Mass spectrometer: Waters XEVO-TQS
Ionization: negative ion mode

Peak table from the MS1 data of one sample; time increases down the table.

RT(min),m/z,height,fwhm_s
12.36,293.017,3.5e6,84
12.36,154.414,3.0e6,69
12.36,292.889,2.9e6,97
12.36,292.633,2.7e6,40
12.36,172.340,2.2e6,18
12.36,180.279,2.0e6,16
12.36,200.894,1.9e6,37
12.40,172.532,5.8e6,134
12.40,265.233,4.5e6,113
12.40,293.273,3.8e6,37
12.40,156.527,3.5e6,61
12.40,136.040,3.4e6,134
12.40,220.676,2.6e6,42
12.40,265.425,2.3e6,69
12.40,280.917,2.0e6,26
12.40,452.478,1.9e6,37
12.45,172.916,9.0e6,111
12.45,173.044,8.5e6,90
12.45,172.788,8.0e6,119
12.45,172.724,7.8e6,116
12.45,76.881,7.4e6,113
12.45,196.860,5.3e6,79
12.45,118.625,4.8e6,124
12.45,197.308,3.6e6,76
12.45,420.727,3.4e6,134
12.45,135.655,3.0e6,140
12.45,292.953,2.9e6,71
12.45,338.597,2.8e6,103
12.45,241.290,2.3e6,29
12.45,174.709,2.0e6,16
12.45,269.010,1.9e6,13
12.49,173.108,6.9e6,145
12.49,154.862,6.9e6,63
12.49,311.326,3.6e6,100
12.49,176.758,2.8e6,34
12.49,220.868,2.5e6,40
12.49,117.281,2.4e6,92
12.49,398.579,2.2e6,53
12.49,241.162,2.2e6,47
12.53,94.872,1.0e7,124
12.53,173.172,7.5e6,119
12.53,324.961,4.5e6,45
12.53,196.668,4.2e6,90
12.53,197.244,4.0e6,92
12.53,180.151,3.8e6,153
12.53,325.281,3.8e6,240
12.53,180.087,3.1e6,18
12.53,220.804,3.1e6,32
12.53,338.789,3.0e6,174
12.53,232.967,2.9e6,50
12.53,267.089,2.2e6,21
12.53,339.557,1.9e6,29
12.53,268.818,1.8e6,13
12.58,197.116,4.1e6,129
12.58,173.300,3.9e6,53
12.58,352.680,3.5e6,29
12.58,135.591,3.3e6,37
12.58,278.805,2.9e6,34
12.58,179.639,2.6e6,92
12.58,297.178,2.6e6,97
12.58,421.560,2.6e6,32
12.58,220.740,2.4e6,45
12.62,154.926,6.6e6,105
12.62,154.606,5.6e6,71
12.62,154.542,5.3e6,45
12.62,155.182,4.6e6,119
12.62,324.705,4.1e6,177
12.62,252.941,2.7e6,63
12.62,296.666,2.4e6,24
12.62,325.537,2.3e6,11
12.62,220.612,2.2e6,32
12.62,242.186,2.1e6,16
12.67,172.852,8.4e6,113
12.67,154.798,7.6e6,69
12.67,196.924,6.2e6,129
12.67,154.670,5.2e6,66
12.67,172.404,4.2e6,113
12.67,421.304,3.3e6,111
12.67,116.704,3.1e6,95
12.67,297.114,2.9e6,50
12.67,241.098,2.9e6,61
12.67,264.593,2.9e6,18
12.67,278.933,2.9e6,37
12.67,253.069,2.0e6,18
12.71,172.596,6.9e6,121
12.71,325.153,4.6e6,161
12.71,283.734,4.0e6,105
12.71,180.023,3.9e6,50
12.71,256.526,3.8e6,108
12.71,324.769,3.6e6,182
12.71,264.657,3.5e6,24
12.71,136.104,3.3e6,82
12.71,136.168,3.2e6,26
12.71,297.306,3.2e6,29
12.71,253.133,3.0e6,108
12.71,176.822,2.8e6,42
12.71,292.761,2.6e6,42
12.71,292.825,2.5e6,113
12.71,141.353,2.1e6,32
12.75,338.981,4.0e6,119
12.75,198.781,3.9e6,84
12.75,284.182,3.7e6,219
12.75,499.015,2.9e6,42
12.75,325.409,2.7e6,53
12.75,176.566,2.7e6,47
12.75,369.004,2.7e6,16
12.75,352.616,2.4e6,16
12.75,176.630,2.2e6,47
12.75,176.950,2.2e6,40
12.75,311.454,1.7e6,13
12.80,118.561,4.3e6,90
12.80,338.853,4.0e6,87
12.80,154.478,4.0e6,145
12.80,268.946,3.7e6,18
12.80,264.721,3.3e6,103
12.80,284.374,3.1e6,58
12.80,399.219,3.1e6,13
12.80,498.695,3.1e6,55
12.80,240.842,2.8e6,47
12.80,398.643,2.8e6,24
12.80,339.365,2.7e6,66
12.80,233.160,2.4e6,42
12.80,314.975,2.2e6,24
12.80,221.060,1.9e6,32
12.84,135.783,3.9e6,150
12.84,179.831,3.6e6,61
12.84,155.246,3.0e6,63
12.84,499.143,2.9e6,21
12.89,155.054,7.0e6,82
12.89,174.773,3.5e6,24
12.89,179.767,3.4e6,61
12.89,135.719,3.2e6,53
12.89,325.473,3.0e6,111
12.93,154.990,6.7e6,79
12.93,339.237,3.5e6,92
12.93,146.923,2.9e6,32
12.93,232.839,2.6e6,26
12.93,310.557,2.4e6,76
12.93,146.987,2.4e6,18
12.93,424.824,2.2e6,24
12.97,173.236,5.7e6,116
12.97,283.926,3.8e6,219
12.97,156.591,3.8e6,177
12.97,269.074,3.1e6,18
12.97,196.540,2.8e6,137
12.97,174.645,2.7e6,16
12.97,398.515,2.2e6,24
13.02,197.180,4.3e6,121
13.02,198.845,3.2e6,29
13.02,292.889,2.9e6,63
13.02,452.798,2.5e6,18
13.02,174.965,2.4e6,42
13.02,398.899,2.2e6,29
13.02,177.078,2.1e6,29
13.02,499.079,2.1e6,29
13.02,238.793,1.9e6,29
13.02,156.463,1.8e6,40
13.02,297.242,1.6e6,18
13.06,399.091,2.8e6,29
13.06,198.909,2.2e6,26
13.06,296.602,2.1e6,21
13.06,180.343,2.1e6,16
13.06,220.804,1.9e6,11
13.11,232.775,2.6e6,26
13.15,156.847,4.1e6,177
13.15,310.749,2.9e6,71
13.15,256.975,2.7e6,11
13.15,232.967,2.6e6,32
13.15,177.142,2.1e6,18
13.15,336.868,2.1e6,26
13.15,232.583,2.1e6,24
13.15,256.847,2.1e6,69
13.15,296.986,2.0e6,26
13.19,498.823,3.5e6,161
13.19,292.633,2.0e6,16
13.24,338.725,3.8e6,63
13.24,140.457,2.4e6,71
13.24,576.276,1.8e6,34
13.28,297.050,3.4e6,53
13.28,179.575,2.6e6,92
13.28,352.744,2.2e6,37
13.28,268.818,1.9e6,18
13.28,253.261,1.7e6,16
13.33,253.069,3.2e6,55
13.33,284.374,3.0e6,11
13.33,314.847,1.9e6,34
13.33,399.219,1.8e6,13
13.33,397.234,1.7e6,26
13.37,398.963,2.3e6,87
13.37,197.308,2.1e6,16
13.37,276.884,2.1e6,18
13.37,150.445,1.7e6,29
13.41,241.034,2.8e6,11
13.41,264.593,2.8e6,21
13.41,425.144,2.7e6,21
13.41,179.703,2.3e6,32
13.41,337.060,1.7e6,18
13.46,135.847,3.9e6,140
13.46,499.079,2.8e6,32
13.46,338.533,2.5e6,21
13.46,451.710,2.3e6,34
13.46,196.604,2.1e6,18
13.50,399.091,3.0e6,40
13.50,398.771,2.7e6,29
13.50,310.813,2.6e6,66
13.50,265.297,2.3e6,34
13.50,176.822,2.0e6,21
13.50,236.617,1.9e6,42
13.54,424.888,2.6e6,24
13.54,256.718,2.5e6,53
13.54,176.950,2.4e6,66
13.54,257.231,2.0e6,40
13.54,296.730,1.8e6,18
13.59,232.903,3.1e6,37
13.59,117.217,2.8e6,29
13.59,292.633,2.1e6,26
13.59,425.016,2.0e6,21
13.59,398.515,2.0e6,24
13.59,170.804,1.7e6,26
13.63,156.911,4.7e6,121
13.63,116.704,3.2e6,82
13.63,173.300,2.6e6,45
13.63,177.078,2.3e6,16
13.68,398.899,3.0e6,29
13.68,180.279,2.2e6,53
13.68,193.019,1.9e6,29
13.72,284.054,3.4e6,208
13.72,498.439,2.9e6,16
13.72,116.512,2.8e6,71
13.72,135.719,2.8e6,34
13.72,336.804,2.6e6,37
13.72,119.265,2.1e6,18
13.76,201.342,2.8e6,26
13.76,232.839,2.7e6,29
13.76,265.041,2.7e6,37
13.76,237.129,2.2e6,32
13.81,237.001,3.3e6,24
13.81,174.581,2.6e6,55
13.81,353.064,2.2e6,18
13.81,298.522,2.2e6,32
13.81,576.212,1.8e6,18
13.81,297.050,1.7e6,11
13.85,180.087,3.6e6,84
13.85,311.262,2.6e6,24
13.85,257.103,1.9e6,24
13.90,278.997,2.5e6,16
13.90,324.641,1.9e6,21
13.94,174.645,3.1e6,42
13.94,325.345,3.1e6,29
13.94,233.096,2.8e6,45
13.94,277.012,2.3e6,21
13.94,196.924,2.2e6,24
13.94,197.116,1.8e6,11
13.98,119.201,3.9e6,32
13.98,352.552,2.3e6,24
13.98,632.796,1.9e6,18
13.98,381.167,1.7e6,21
14.03,477.635,3.3e6,21
14.03,381.103,2.1e6,11
14.03,399.155,2.1e6,58
14.03,240.970,2.0e6,34
14.03,280.981,1.9e6,21
14.03,396.722,1.8e6,18
14.03,421.432,1.8e6,47
14.07,200.509,3.5e6,45
14.07,325.153,2.7e6,53
14.07,77.137,2.2e6,21
14.07,232.775,2.1e6,32
14.12,256.590,4.0e6,174
14.12,217.859,2.5e6,32
14.12,293.017,2.2e6,34
14.12,218.179,1.7e6,24
14.16,77.009,2.7e6,21
14.16,284.374,2.6e6,34
14.16,236.873,2.0e6,24
14.16,421.368,1.9e6,26
14.20,420.599,3.0e6,18
14.20,421.304,2.4e6,47
14.20,374.957,2.2e6,29
14.25,338.661,3.1e6,66
14.25,420.727,2.7e6,34
14.25,220.996,2.4e6,32
14.25,256.655,2.4e6,16
14.25,396.978,2.0e6,53
14.25,156.527,2.0e6,40
14.29,217.923,2.6e6,21
14.34,380.719,2.5e6,34
14.34,236.809,2.4e6,29
14.34,256.783,2.4e6,66
14.34,632.092,2.4e6,21
14.34,396.786,2.4e6,63
14.34,499.207,2.0e6,24
14.34,218.115,1.9e6,26
14.34,398.515,1.8e6,13
14.38,155.182,3.1e6,34
14.38,338.597,1.9e6,24
14.38,192.955,1.8e6,11
14.42,324.705,1.9e6,21
14.42,176.886,1.9e6,21
14.47,147.244,2.4e6,24
14.47,399.091,2.1e6,21
14.47,118.561,1.8e6,21
14.51,338.981,2.7e6,34
14.51,339.365,2.4e6,26
14.51,252.685,2.3e6,71
14.51,217.987,2.1e6,47
14.51,196.668,2.1e6,32
14.51,397.106,2.0e6,24
14.51,292.825,1.9e6,16
14.51,380.847,1.8e6,32
14.55,192.699,2.3e6,21
14.55,177.078,1.9e6,16
14.60,338.789,2.3e6,29
14.60,284.438,2.3e6,18
14.64,381.167,3.1e6,18
14.64,397.042,2.2e6,18
14.64,220.612,1.9e6,18
14.69,380.975,1.9e6,26
14.73,479.555,2.3e6,32
14.73,374.573,2.2e6,37
14.77,498.823,2.1e6,13
14.77,156.591,1.8e6,16
